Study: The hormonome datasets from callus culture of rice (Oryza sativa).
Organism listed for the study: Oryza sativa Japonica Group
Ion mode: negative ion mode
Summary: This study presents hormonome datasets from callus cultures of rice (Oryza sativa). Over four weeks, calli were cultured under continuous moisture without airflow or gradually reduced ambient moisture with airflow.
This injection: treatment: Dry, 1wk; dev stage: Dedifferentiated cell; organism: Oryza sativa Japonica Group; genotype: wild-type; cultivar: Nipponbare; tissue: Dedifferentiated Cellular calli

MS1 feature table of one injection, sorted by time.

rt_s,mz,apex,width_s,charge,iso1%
987,209.119,3.3e4,11,-,-
990,214.156,2.4e3,4,-,-
991,214.072,1.7e3,14,-,-
992,214.080,1.3e3,4,-,-
993,214.134,8.0e2,2,-,-
993,214.153,2.4e3,3,-,-
994,209.021,1.4e3,3,-,-
995,214.063,1.6e3,13,-,-
996,209.013,8.9e2,2,-,-
996,214.081,1.2e3,2,-,-
997,209.057,2.1e3,16,-,-
999,214.153,3.4e3,3,-,-
1000,209.014,1.0e3,5,-,-
1001,209.102,2.5e3,10,-,-
1001,214.153,2.2e3,2,-,-
1001,214.080,1.2e3,3,-,-
1004,209.021,1.2e3,4,-,-
1004,214.153,2.9e3,4,-,-
1007,214.063,1.3e3,5,-,-
1007,214.081,1.2e3,4,-,-
1009,214.153,1.9e3,3,-,-
1010,209.021,1.2e3,2,-,-
1010,214.036,1.4e3,5,-,-
1012,209.013,1.3e3,4,-,-
1015,209.155,8.2e3,8,-,-
1015,208.985,1.7e3,6,-,-
1015,214.153,2.3e3,5,-,-
1016,214.003,2.0e3,21,-,-
1017,209.021,8.6e2,3,-,-
1018,209.101,1.6e3,6,-,-
1021,331.120,8.7e3,5,-,-
1022,333.229,5.4e3,4,-,-
1022,331.157,5.0e3,19,-,-
1022,331.192,2.4e3,2,-,-
1023,333.111,2.0e3,5,-,-
1023,331.188,1.6e3,4,-,-
1023,331.072,4.9e3,5,-,-
1024,333.100,2.4e3,4,-,-
1024,333.183,7.2e3,8,-,-
1026,333.255,2.4e3,6,-,-
